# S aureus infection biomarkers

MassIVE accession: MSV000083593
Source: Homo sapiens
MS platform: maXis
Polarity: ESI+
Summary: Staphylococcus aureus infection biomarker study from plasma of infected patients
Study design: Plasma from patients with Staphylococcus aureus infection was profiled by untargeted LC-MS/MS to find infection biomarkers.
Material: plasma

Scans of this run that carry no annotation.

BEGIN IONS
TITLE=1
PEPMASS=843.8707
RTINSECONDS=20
843.867 100
203.050 29
602.913 18
135.000 15
191.036 9
308.880 7
252.917 7
250.918 6
693.977 6
280.086 6
256.817 6
603.915 5
548.602 4
728.806 4
426.787 4
310.871 4
204.057 4
374.734 4
314.780 4
560.918 3
304.965 3
104.102 3
196.862 3
372.748 3
528.870 3
366.825 3
205.066 3
459.011 3
END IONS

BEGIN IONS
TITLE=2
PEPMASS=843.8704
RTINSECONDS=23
843.869 100
602.914 24
693.974 5
528.876 4
603.913 4
728.814 3
542.886 3
715.954 1
694.986 1
619.936 1
176.065 1
529.871 1
516.876 1
566.059 1
604.914 1
717.965 1
729.819 1
504.881 1
203.051 1
620.936 1
675.976 1
342.932 1
END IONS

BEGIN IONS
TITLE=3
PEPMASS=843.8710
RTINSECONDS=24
843.870 100
602.911 21
528.877 5
693.972 4
603.916 4
542.891 3
728.807 3
619.936 1
715.963 1
694.982 1
604.920 1
516.875 1
529.871 1
END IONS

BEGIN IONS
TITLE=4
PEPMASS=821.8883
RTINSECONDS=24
803.876 100
602.911 50
449.019 46
374.982 41
560.899 33
656.787 31
528.875 24
542.889 24
500.881 22
804.879 21
626.776 19
591.945 18
639.759 16
466.047 15
435.003 14
607.917 13
730.824 13
652.969 13
431.008 11
321.107 11
451.827 9
450.022 8
603.915 8
652.793 8
357.955 7
575.927 7
561.901 7
501.883 6
END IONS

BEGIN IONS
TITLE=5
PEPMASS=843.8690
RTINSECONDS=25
843.869 100
602.910 22
528.873 5
693.973 4
603.913 4
542.891 3
728.807 3
715.956 1
694.978 1
529.879 1
619.942 1
566.059 1
504.872 1
543.896 1
END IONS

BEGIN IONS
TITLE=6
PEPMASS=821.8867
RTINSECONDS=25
803.876 100
449.019 49
602.912 46
374.982 45
560.901 32
656.787 30
542.889 25
528.873 25
500.878 22
804.879 21
626.774 20
591.941 17
639.761 17
466.045 16
652.971 13
730.822 13
435.003 12
431.008 12
607.913 10
451.827 10
321.106 10
652.794 9
603.914 8
450.022 8
375.981 6
357.957 6
469.840 6
526.068 6
END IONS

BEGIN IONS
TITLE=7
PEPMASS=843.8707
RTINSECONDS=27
843.869 100
602.910 24
528.875 6
693.974 4
603.914 4
542.891 4
728.806 3
715.957 1
566.062 1
619.938 1
504.876 1
529.878 1
604.921 1
694.977 1
543.895 1
474.998 1
516.872 1
END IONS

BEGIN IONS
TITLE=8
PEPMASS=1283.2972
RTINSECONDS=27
843.870 100
844.874 21
901.824 12
602.909 4
903.823 3
845.873 3
715.958 2
END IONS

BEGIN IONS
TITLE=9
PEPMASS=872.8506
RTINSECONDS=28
843.867 100
844.866 22
602.904 11
558.851 3
90.859 3
845.891 3
715.963 3
528.882 3
845.859 2
843.664 2
END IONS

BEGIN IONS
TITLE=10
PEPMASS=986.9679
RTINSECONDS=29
803.876 100
602.911 32
821.887 28
804.881 20
652.975 19
730.823 16
656.787 11
639.761 9
560.901 9
466.047 8
449.020 7
822.890 7
607.914 6
166.084 6
526.066 6
603.916 5
435.004 5
591.942 5
542.888 4
779.877 4
528.873 4
120.079 3
653.978 3
652.794 3
805.882 3
731.831 3
374.983 3
626.777 3
END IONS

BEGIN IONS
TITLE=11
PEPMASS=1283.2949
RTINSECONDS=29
843.872 100
844.874 20
901.826 11
602.912 5
902.830 4
845.878 3
903.827 3
END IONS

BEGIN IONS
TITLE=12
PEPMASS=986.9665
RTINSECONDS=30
803.876 100
602.911 36
821.886 27
804.883 20
652.973 18
730.825 17
656.789 13
560.899 10
639.759 10
449.020 10
466.047 8
166.085 8
607.919 7
526.068 7
435.002 6
542.893 6
603.914 5
822.887 5
779.882 5
591.942 5
374.981 4
731.833 4
528.879 4
805.880 3
653.975 3
626.775 3
120.079 3
652.798 3
END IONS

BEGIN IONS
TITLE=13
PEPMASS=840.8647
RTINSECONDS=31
602.913 100
528.873 23
542.889 18
693.974 17
728.809 13
603.916 10
715.953 8
619.941 6
504.873 4
840.859 4
566.064 4
803.879 3
694.979 3
602.810 3
548.064 3
558.851 3
529.875 2
520.842 2
516.876 2
END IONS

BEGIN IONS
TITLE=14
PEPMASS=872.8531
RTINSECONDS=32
843.870 100
602.910 27
844.876 24
859.845 5
845.883 4
603.912 4
542.879 4
731.919 3
693.990 3
528.836 3
715.951 3
END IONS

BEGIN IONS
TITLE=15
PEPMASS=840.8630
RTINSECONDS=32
602.912 100
542.892 20
528.873 19
693.976 16
728.805 13
603.918 12
619.935 5
566.063 5
516.869 4
715.954 4
558.855 4
803.886 4
529.875 4
694.968 3
840.854 3
504.857 3
323.917 2
548.055 2
716.958 2
474.997 2
602.748 2
516.811 2
END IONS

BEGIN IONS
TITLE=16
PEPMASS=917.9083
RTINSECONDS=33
917.905 100
602.910 13
676.952 10
859.847 4
827.873 3
843.869 3
542.885 3
603.908 3
789.989 3
791.048 3
802.852 3
677.946 2
542.860 2
END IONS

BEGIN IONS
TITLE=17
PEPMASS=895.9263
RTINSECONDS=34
877.908 100
803.879 59
878.908 26
804.878 21
656.790 20
558.855 19
602.909 18
843.862 15
449.018 15
675.969 15
727.019 14
576.874 14
573.924 13
528.876 13
374.976 13
584.915 10
509.043 9
523.041 9
639.758 9
560.905 9
585.906 9
431.014 9
607.930 9
542.880 8
715.959 8
879.943 8
627.781 8
730.820 8
END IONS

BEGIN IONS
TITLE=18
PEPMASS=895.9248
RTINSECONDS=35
877.915 100
803.882 78
656.782 41
878.923 37
374.986 20
542.893 17
675.966 17
626.766 16
602.905 15
843.878 15
528.869 15
877.851 15
576.867 14
804.865 13
449.023 13
730.830 12
652.812 12
558.851 11
584.891 10
524.876 10
435.008 9
639.766 9
448.038 9
859.893 9
574.915 9
374.959 8
665.987 8
573.935 8
END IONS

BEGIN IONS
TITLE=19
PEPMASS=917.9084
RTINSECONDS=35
917.907 100
602.910 13
676.957 11
843.869 4
603.913 3
728.812 3
701.884 3
259.071 3
END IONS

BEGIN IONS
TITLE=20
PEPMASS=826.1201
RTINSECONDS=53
622.029 100
188.069 43
623.029 17
205.096 11
189.073 7
644.008 3
540.004 3
END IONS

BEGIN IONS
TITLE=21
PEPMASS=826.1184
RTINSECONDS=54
622.030 100
188.069 47
623.034 13
205.095 12
189.072 7
146.056 4
540.010 2
624.033 2
644.002 2
END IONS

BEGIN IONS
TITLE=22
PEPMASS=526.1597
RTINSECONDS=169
106.064 100
174.056 87
307.113 72
175.084 55
324.135 46
201.065 42
160.039 35
128.052 32
333.091 29
147.090 27
189.068 25
264.095 24
279.112 21
192.058 19
259.069 19
191.082 18
261.108 18
173.066 14
250.085 14
287.084 13
220.102 13
107.067 12
164.070 12
262.096 11
151.083 11
129.050 10
241.061 10
289.104 10
END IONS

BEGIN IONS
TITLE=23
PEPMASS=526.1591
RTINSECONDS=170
106.063 100
324.137 59
307.113 46
174.056 42
218.088 41
128.051 40
333.089 35
160.044 33
279.117 31
189.067 30
175.087 29
191.080 28
264.096 22
350.115 18
250.088 18
304.114 18
262.088 17
164.069 17
201.063 17
151.085 16
259.068 16
192.043 16
298.121 14
213.064 13
220.104 13
173.065 13
271.133 13
217.081 12
END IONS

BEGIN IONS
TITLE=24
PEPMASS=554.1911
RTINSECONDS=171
106.063 100
324.137 66
174.057 58
307.110 55
175.083 34
99.089 29
160.042 27
115.085 27
189.067 27
147.090 26
279.115 24
143.080 21
100.075 19
191.083 19
248.139 14
261.104 14
350.116 14
259.069 12
325.138 12
128.050 11
308.112 11
218.091 11
262.094 10
201.065 10
333.089 10
151.085 9
134.059 9
117.100 8
END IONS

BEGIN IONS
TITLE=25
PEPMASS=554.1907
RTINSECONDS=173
106.063 100
174.057 60
324.136 59
307.110 59
175.085 41
160.041 31
99.090 31
115.085 26
189.067 25
279.115 21
147.090 20
191.082 17
143.079 16
128.051 15
100.074 14
248.138 13
350.116 12
333.090 12
261.106 10
262.090 10
308.111 10
201.065 10
259.070 10
151.084 10
325.139 10
132.079 8
107.067 8
218.090 7
END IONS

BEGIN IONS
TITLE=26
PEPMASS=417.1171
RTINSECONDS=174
177.030 100
202.105 95
160.042 94
106.064 43
114.034 40
201.064 28
259.071 28
173.070 25
298.051 25
145.047 20
333.086 20
115.084 20
216.118 18
235.014 16
122.026 16
100.075 15
217.060 15
142.034 14
131.041 13
130.051 13
146.053 13
99.092 11
179.030 11
233.097 10
179.048 10
159.061 9
143.072 9
116.089 9
END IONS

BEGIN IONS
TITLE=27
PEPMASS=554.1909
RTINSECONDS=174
106.063 100
324.136 68
307.109 65
174.057 61
175.085 43
99.090 34
189.068 30
160.041 28
279.115 23
147.090 23
115.085 23
128.051 18
191.083 17
248.137 17
143.080 17
350.115 16
100.074 16
261.104 14
325.139 14
333.090 13
151.085 13
308.112 13
201.065 12
262.089 12
259.071 11
134.058 10
107.066 8
132.080 8
END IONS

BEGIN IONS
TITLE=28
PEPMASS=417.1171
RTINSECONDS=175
160.042 100
115.085 78
177.031 77
202.106 50
106.062 42
201.062 41
114.036 38
100.076 33
298.046 29
259.067 25
130.050 23
99.089 21
122.025 21
179.028 17
333.084 16
217.065 14
173.073 14
191.081 14
249.063 13
355.071 13
235.015 12
115.059 11
131.044 11
195.023 10
213.066 10
162.033 10
178.036 9
175.092 9
END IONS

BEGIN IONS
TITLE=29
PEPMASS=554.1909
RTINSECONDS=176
106.063 100
324.137 63
174.057 56
307.110 56
175.085 35
99.090 33
160.041 28
189.068 27
115.085 25
279.115 21
147.090 18
100.074 18
128.051 17
143.080 16
191.083 15
261.105 14
350.117 13
248.138 13
333.089 13
308.112 11
325.139 11
151.085 10
201.065 10
262.090 9
259.070 9
132.079 8
107.067 8
218.091 7
END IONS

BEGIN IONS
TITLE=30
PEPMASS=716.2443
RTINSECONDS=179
333.088 100
106.063 82
276.131 42
217.063 41
248.139 41
201.066 35
353.133 27
160.040 26
334.094 26
259.070 25
512.170 23
99.091 19
143.081 19
376.095 14
397.128 14
115.085 12
173.069 12
189.067 11
249.145 10
474.183 10
292.133 9
317.113 9
335.086 9
202.070 9
644.254 8
107.067 8
377.106 8
200.036 8
END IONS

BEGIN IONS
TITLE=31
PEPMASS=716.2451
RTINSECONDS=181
333.088 100
106.064 65
259.072 37
276.130 33
217.064 31
160.041 26
334.093 22
248.138 21
115.086 20
512.168 17
99.094 16
353.134 15
474.176 15
201.062 13
200.033 11
218.049 11
335.087 10
249.134 10
397.123 9
335.141 9
289.105 9
146.057 8
107.069 8
143.077 8
333.155 8
268.085 8
324.138 8
492.185 7
END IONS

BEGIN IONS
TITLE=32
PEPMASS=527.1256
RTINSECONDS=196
525.286 100
218.090 51
298.118 43
350.117 38
315.121 32
160.043 23
316.128 18
151.982 17
106.065 16
219.091 15
271.124 14
297.108 14
374.084 13
256.111 11
201.064 10
375.081 10
304.114 9
140.063 9
525.231 9
206.021 8
272.153 8
239.091 7
324.129 7
189.067 7
99.043 6
276.094 6
299.110 6
374.033 6
END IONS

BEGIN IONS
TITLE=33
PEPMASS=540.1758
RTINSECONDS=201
106.063 100
333.087 92
259.071 58
201.064 48
178.085 46
160.041 44
173.070 37
264.096 37
206.081 30
223.106 29
200.036 26
287.081 22
213.063 21
233.093 18
249.088 17
217.066 17
220.108 13
334.094 13
285.122 12
241.058 12
232.068 12
260.076 12
127.050 11
218.027 11
107.068 10
365.120 10
187.054 9
202.066 9
END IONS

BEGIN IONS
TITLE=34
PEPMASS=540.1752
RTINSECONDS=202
106.064 100
333.088 91
160.042 51
201.064 48
259.069 48
178.084 44
264.097 30
200.036 27
223.107 27
206.080 26
213.065 23
173.069 23
249.088 21
334.092 16
217.064 16
287.085 13
233.090 13
107.067 12
241.059 12
146.060 12
232.062 10
382.140 10
220.105 10
132.043 9
365.114 9
202.067 8
159.037 8
187.050 7
END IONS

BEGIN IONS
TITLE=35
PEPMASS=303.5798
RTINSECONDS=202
114.035 100
160.041 90
189.053 46
106.064 32
171.043 31
199.037 26
217.049 23
265.048 23
207.064 23
142.031 15
115.086 12
247.034 11
153.030 10
99.091 10
181.026 9
178.013 9
229.026 9
216.063 8
188.068 8
180.034 8
173.059 7
162.042 7
144.031 7
91.054 7
188.023 7
161.048 6
134.059 6
170.059 6
END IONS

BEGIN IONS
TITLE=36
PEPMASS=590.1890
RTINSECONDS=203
352.126 100
430.103 86
468.222 50
106.063 28
333.089 24
271.067 24
431.109 22
270.121 20
387.163 19
160.040 19
315.140 17
353.127 17
403.131 15
349.119 14
259.070 13
178.084 13
133.085 12
279.064 12
216.064 12
469.224 10
518.204 10
436.195 10
165.062 9
248.139 9
201.064 8
382.143 8
312.087 8
199.045 7
END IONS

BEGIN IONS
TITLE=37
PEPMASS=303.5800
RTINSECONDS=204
114.036 100
160.041 83
189.053 52
171.044 30
106.063 26
199.037 25
207.066 23
217.046 23
153.032 18
265.048 15
188.069 13
173.064 12
161.045 11
162.041 11
115.085 10
247.040 9
283.060 9
198.049 8
216.063 8
230.017 7
229.026 7
183.041 7
201.038 7
87.025 7
178.001 7
180.031 7
178.087 6
215.077 6
END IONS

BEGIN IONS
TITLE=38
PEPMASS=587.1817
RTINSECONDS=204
352.125 100
430.104 98
106.064 92
333.089 73
468.220 62
403.129 61
349.115 53
279.064 44
216.065 42
160.043 39
312.086 37
178.084 35
248.137 32
206.080 32
284.055 30
389.109 29
259.070 29
382.140 28
350.103 26
315.141 25
223.105 24
201.063 23
271.069 22
365.116 22
99.090 22
265.047 21
270.117 21
332.093 20
END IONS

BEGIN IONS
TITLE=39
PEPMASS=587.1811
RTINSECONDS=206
352.126 100
430.103 99
106.064 72
468.220 72
403.127 62
333.091 42
201.063 34
216.065 33
349.117 33
389.111 31
279.067 30
223.106 29
315.146 28
160.041 26
248.139 24
178.085 24
284.055 21
387.166 21
312.087 20
206.078 18
271.065 17
217.062 17
314.084 16
332.097 16
99.091 15
382.144 15
143.079 15
198.053 15
END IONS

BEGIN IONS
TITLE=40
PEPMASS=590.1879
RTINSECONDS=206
352.126 100
430.102 84
468.220 56
387.162 25
106.063 22
271.068 20
353.129 19
270.118 17
315.141 17
469.225 17
431.104 16
210.055 13
333.088 13
518.205 12
436.197 11
216.064 11
199.046 10
279.062 10
349.113 10
403.130 10
160.042 8
326.145 8
298.080 8
259.073 8
546.199 8
178.085 8
277.091 7
382.144 7
END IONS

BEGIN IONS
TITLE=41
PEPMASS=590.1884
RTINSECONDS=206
352.126 100
430.103 72
468.221 54
271.068 24
106.063 23
315.142 22
431.104 22
270.122 21
353.128 18
387.161 16
469.224 15
210.055 13
326.147 12
333.088 12
160.041 11
403.130 11
349.117 10
259.074 10
178.088 10
199.044 10
277.096 10
518.203 10
436.195 9
279.066 8
165.062 8
404.126 7
546.201 7
298.074 7
END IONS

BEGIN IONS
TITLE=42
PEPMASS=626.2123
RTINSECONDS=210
623.032 100
106.063 55
624.036 35
333.090 29
160.040 26
143.080 21
259.070 20
236.091 18
201.065 17
99.091 13
248.139 12
281.116 12
264.086 12
334.090 10
217.060 9
540.003 8
541.009 8
100.076 8
440.152 7
276.131 6
146.059 6
260.074 6
558.025 6
287.083 6
335.089 5
423.116 5
115.082 5
476.998 5
END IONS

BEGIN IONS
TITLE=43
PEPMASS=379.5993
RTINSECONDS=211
143.080 100
160.041 48
275.126 44
145.099 38
191.105 30
114.034 29
132.043 20
115.048 20
274.061 15
161.070 14
85.027 13
213.064 13
151.981 13
173.069 12
120.010 12
117.068 11
173.095 10
118.062 10
122.025 9
144.085 9
276.131 8
201.062 8
259.070 7
177.996 7
217.059 7
207.073 6
215.078 5
338.084 5
END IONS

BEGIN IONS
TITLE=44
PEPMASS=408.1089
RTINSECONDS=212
143.079 100
177.032 26
160.041 24
132.044 18
115.048 16
122.027 12
114.033 10
320.068 9
213.063 8
173.071 8
201.064 7
130.050 6
131.039 6
259.069 6
144.083 6
207.075 6
217.054 5
336.067 5
235.019 5
120.994 5
274.065 4
151.987 4
338.084 4
146.059 4
161.066 4
189.069 4
321.073 4
173.043 3
END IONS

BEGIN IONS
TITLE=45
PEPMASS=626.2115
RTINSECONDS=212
623.033 100
624.031 28
106.063 27
333.087 22
541.010 11
201.064 11
160.042 10
281.109 10
264.088 10
259.069 9
200.036 8
236.089 8
217.060 7
440.150 6
248.145 6
622.026 6
456.991 6
540.001 5
478.999 5
307.100 5
477.999 5
173.069 5
287.085 5
146.058 5
143.078 5
241.058 4
334.092 4
542.016 4
END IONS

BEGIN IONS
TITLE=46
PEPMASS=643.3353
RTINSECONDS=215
643.329 100
465.182 5
471.498 5
160.045 4
207.113 4
END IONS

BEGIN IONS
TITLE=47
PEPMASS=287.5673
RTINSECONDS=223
199.037 100
217.048 96
132.079 32
143.080 27
181.026 22
117.054 16
130.062 15
131.073 13
115.054 13
114.038 10
189.050 9
147.089 9
144.097 8
118.060 7
235.065 7
144.078 7
227.121 6
156.035 6
85.020 5
207.070 5
116.066 5
145.079 5
171.009 5
218.047 5
END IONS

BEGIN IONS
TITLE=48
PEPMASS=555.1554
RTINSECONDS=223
143.081 100
165.062 60
298.070 53
294.119 49
217.047 41
272.093 32
174.056 30
254.081 29
350.113 28
372.096 27
147.090 25
160.040 21
236.072 20
272.135 19
341.118 18
106.065 18
162.054 16
201.063 15
307.104 15
280.054 14
189.054 13
456.111 13
175.091 12
128.049 11
100.075 11
199.040 11
260.053 11
323.103 10
END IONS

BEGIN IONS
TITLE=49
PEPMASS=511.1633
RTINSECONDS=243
293.069 100
275.058 30
294.072 14
311.076 12
193.052 11
175.042 7
211.063 6
295.070 3
316.086 3
267.090 3
276.067 2
265.074 2
END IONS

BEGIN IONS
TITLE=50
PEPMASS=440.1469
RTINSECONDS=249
259.071 100
201.065 83
164.069 79
213.064 68
173.070 68
160.041 61
333.089 53
241.061 35
178.085 23
287.082 23
146.059 22
114.035 21
185.071 20
218.024 18
118.064 16
215.081 12
121.063 11
217.040 10
174.057 10
87.025 9
260.071 9
165.073 9
145.075 9
158.058 9
200.037 8
203.079 8
214.070 8
202.069 8
END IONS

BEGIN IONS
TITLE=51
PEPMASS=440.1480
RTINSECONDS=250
173.069 100
164.069 98
259.071 77
201.064 64
213.064 63
160.040 60
333.091 53
287.079 33
146.059 33
200.034 28
118.065 26
241.063 22
114.034 22
121.064 20
165.074 19
218.026 16
185.068 16
178.086 15
149.057 14
217.050 14
260.071 13
120.082 12
255.112 12
157.071 12
158.056 11
214.069 10
334.089 10
203.079 10
END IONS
